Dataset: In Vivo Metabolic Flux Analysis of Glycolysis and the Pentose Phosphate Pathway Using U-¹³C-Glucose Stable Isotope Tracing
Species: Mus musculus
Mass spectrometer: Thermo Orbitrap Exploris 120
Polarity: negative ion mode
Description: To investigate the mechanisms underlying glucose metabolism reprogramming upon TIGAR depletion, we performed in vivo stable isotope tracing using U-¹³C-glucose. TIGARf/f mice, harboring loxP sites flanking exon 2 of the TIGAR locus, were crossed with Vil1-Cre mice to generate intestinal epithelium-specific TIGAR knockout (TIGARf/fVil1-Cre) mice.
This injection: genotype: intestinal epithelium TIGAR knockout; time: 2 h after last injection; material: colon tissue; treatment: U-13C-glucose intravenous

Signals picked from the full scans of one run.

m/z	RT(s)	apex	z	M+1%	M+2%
159.9392	156	3.6e5	-	-	-
165.8373	156	3.4e5	-	-	-
294.9935	156	3.7e5	-	-	-
191.0197	157	2.0e6	1	8	-
79.9573	157	3.7e5	-	-	-
191.9838	157	6.8e5	-	-	-
88.0404	157	4.2e5	-	-	-
154.0065	157	5.3e5	-	-	-
145.0507	157	5.1e5	1	19	-
151.9975	157	4.5e5	-	-	-
92.0345	157	2.5e5	-	-	-
222.0983	157	8.9e5	-	-	-
190.9860	157	2.8e5	-	-	-
399.0227	158	2.8e5	-	-	-
268.9410	158	5.5e5	-	-	-
134.0472	158	3.3e5	-	-	-
79.9573	159	2.0e6	-	-	-
116.9286	159	1.3e6	-	-	-
89.0244	159	1.2e6	-	-	-
153.0017	159	1.0e6	-	-	-
202.0788	159	9.9e5	-	-	-
80.9652	159	9.2e5	-	-	-
141.0170	159	5.6e5	-	-	-
203.0866	159	5.1e5	1	8	-
267.9431	159	3.9e5	1	13	57
222.0983	159	1.6e6	1	10	-
191.0197	159	1.2e6	-	-	-
88.0404	159	6.6e5	-	-	-
152.9994	159	4.6e5	-	-	-
233.9928	159	2.7e5	-	-	-
155.0013	159	2.4e5	-	-	-
128.0353	160	8.6e5	-	-	-
112.0517	160	6.6e5	-	-	-
168.9893	160	4.3e5	-	-	-
258.0750	160	6.6e5	-	-	-
88.0404	160	5.5e5	1	9	-
89.0244	160	1.2e6	-	-	-
148.0438	160	6.7e5	-	-	-
260.0721	160	2.5e5	-	-	-
128.0354	161	2.0e6	1	18	10
158.9393	161	1.3e6	1	3	53
148.0438	161	1.2e6	1	9	7
112.0517	161	6.3e5	-	-	-
263.9846	161	2.6e5	-	-	-
243.9761	161	2.5e5	1	24	42
136.8917	161	2.3e5	-	-	-
106.9809	162	9.8e5	-	-	-
170.8332	162	5.3e5	-	-	-
114.9493	162	2.3e5	-	-	-
337.0214	162	4.1e5	-	-	-
159.9392	162	3.9e5	-	-	-
173.0091	162	3.0e5	-	-	-
244.9740	162	2.7e5	1	25	13
134.8947	162	6.7e5	-	-	-
175.0248	162	5.8e5	1	8	-
290.0555	162	2.9e5	-	-	-
278.9117	162	2.7e5	-	-	-
325.0036	163	4.8e5	-	-	-
276.9147	163	3.9e5	-	-	-
160.9355	163	8.7e5	-	-	-
265.1479	163	5.1e5	-	-	-
151.0612	163	4.3e5	-	-	-
226.9964	163	3.9e5	-	-	-
158.9391	163	1.4e6	-	-	-
148.0438	163	9.4e5	-	-	-
296.0082	163	3.6e5	-	-	-
173.0091	163	3.1e5	-	-	-
238.9128	163	2.8e5	-	-	-
252.0184	163	2.6e5	1	15	23
168.8362	164	5.9e5	-	-	-
170.8333	164	9.0e5	-	-	-
89.0244	164	1.3e6	-	-	-
202.0263	164	3.6e5	-	-	-
194.9058	165	1.5e6	-	-	-
172.8302	165	4.8e5	1	11	44
195.9058	165	2.4e5	-	-	-
217.0030	165	1.6e6	-	-	-
117.9287	165	5.9e5	-	-	-
151.0612	165	5.7e5	-	-	-
114.9341	165	3.0e5	-	-	-
165.8373	166	4.1e5	-	-	-
171.0149	166	4.3e5	-	-	-
204.9652	166	4.2e5	1	12	-
80.9168	166	5.4e5	-	-	-
249.0787	166	2.3e5	-	-	-
189.0555	167	1.1e6	-	-	-
201.0380	167	1.0e6	-	-	-
88.0404	167	1.0e6	-	-	-
181.9186	167	3.2e5	-	-	-
78.9189	167	5.8e5	-	-	-
214.7830	167	2.4e5	-	-	-
216.7807	167	2.3e5	-	-	-
87.0088	167	1.1e6	1	12	20
238.9837	167	9.2e5	1	17	9
261.0466	167	3.1e5	-	-	-
307.0348	167	3.0e5	-	-	-
201.0380	168	1.3e6	1	25	20
100.9336	168	1.0e6	-	-	-
71.0139	168	9.9e5	-	-	-
204.0481	168	8.1e5	-	-	-
318.0287	168	7.5e5	-	-	-
115.0207	168	6.7e5	-	-	-
80.9168	168	6.2e5	-	-	-
243.9680	168	3.6e5	-	-	-
201.0710	168	3.5e5	-	-	-
192.0657	168	3.1e5	-	-	-
173.9626	168	2.6e5	-	-	-
74.0239	168	2.4e5	-	-	-
217.0119	168	2.3e5	-	-	-
202.0788	168	1.6e6	1	13	-
88.0404	168	1.5e6	1	12	-
224.0224	168	1.3e6	1	14	-
193.0620	168	1.2e6	-	-	-
237.9859	168	5.6e5	-	-	-
291.0573	168	5.5e5	-	-	-
235.9790	168	3.4e5	-	-	-
99.9258	168	2.4e5	-	-	-
103.0401	168	1.3e6	1	7	-
87.0088	168	1.1e6	1	13	19
236.9769	168	5.5e5	-	-	-
201.0576	168	4.7e5	-	-	-
294.0673	168	4.6e5	1	20	25
233.9580	168	4.2e5	1	23	13
214.9461	168	3.4e5	-	-	-
130.0510	168	2.8e5	-	-	-
174.9547	168	2.6e5	-	-	-
118.0308	168	2.4e5	-	-	-
203.0866	169	8.2e5	-	-	-
181.9186	169	4.2e5	-	-	-
237.9805	169	3.3e5	-	-	-
277.0242	169	3.0e5	-	-	-
115.9207	169	4.3e5	-	-	-
163.8403	169	5.5e5	-	-	-
165.8374	169	4.6e5	-	-	-
168.8363	170	5.8e5	-	-	-
270.9755	170	5.1e5	1	12	-
195.0445	170	2.3e5	-	-	-
205.9631	170	7.8e5	1	14	-
142.9986	170	4.9e5	-	-	-
191.0197	170	4.2e5	1	10	-
256.0594	170	3.3e5	1	27	-
129.0194	171	1.3e6	1	9	-
190.0520	171	1.3e6	-	-	-
171.0149	171	5.1e5	-	-	-
204.9652	171	4.5e5	-	-	-
247.0136	171	2.5e5	1	20	-
208.9732	171	2.3e5	-	-	-
171.9469	171	4.0e5	1	14	8
129.0194	171	1.2e6	1	10	-
173.0091	171	5.3e5	-	-	-
171.0150	171	5.2e5	-	-	-
124.9914	172	1.5e6	-	-	-
142.9986	172	6.6e5	-	-	-
310.1144	172	2.8e5	-	-	-
223.0395	172	5.8e5	1	8	6
157.0618	172	3.7e5	-	-	-
179.0561	173	3.6e5	1	14	10
312.1301	173	5.3e5	1	22	11
157.0619	173	8.4e5	-	-	-
113.0721	173	5.1e5	-	-	-
74.0247	173	4.0e5	1	12	-
126.9872	173	3.1e5	-	-	-
88.0404	173	2.4e5	-	-	-
258.0750	174	8.0e5	1	13	34
184.0728	174	4.0e5	-	-	-
241.0466	174	3.8e5	-	-	-
73.0295	174	3.9e5	-	-	-
158.9392	175	1.2e6	-	-	-
168.8362	175	5.3e5	-	-	-
160.9355	175	4.7e5	-	-	-
218.9583	175	2.4e5	-	-	-
103.0401	176	1.3e6	1	5	-
73.0295	176	1.2e6	1	4	-
174.8291	176	2.7e5	-	-	-
309.1127	176	2.3e5	-	-	-
170.8333	176	1.2e6	-	-	-
168.8362	176	7.6e5	-	-	-
163.8403	176	7.2e5	-	-	-
165.8374	176	6.8e5	-	-	-
117.9287	176	6.6e5	-	-	-
160.9355	176	5.2e5	-	-	-
114.9341	176	2.9e5	-	-	-
402.1173	176	2.4e5	1	18	12
190.9860	177	2.3e5	-	-	-
134.8947	177	4.8e5	-	-	-
88.0404	177	2.6e5	-	-	-
141.0170	178	1.0e6	-	-	-
114.9341	178	2.9e5	-	-	-
114.9493	178	2.3e5	-	-	-
168.8363	179	6.9e5	-	-	-
191.9838	179	6.6e5	-	-	-
160.9355	179	5.9e5	-	-	-
236.9713	180	1.5e6	-	-	-
141.0169	180	9.9e5	-	-	-
168.8363	180	6.7e5	-	-	-
182.0128	180	2.6e5	-	-	-
158.9391	180	1.3e6	-	-	-
268.8555	180	3.9e5	-	-	-
159.9392	180	3.1e5	-	-	-
270.8525	180	2.8e5	-	-	-
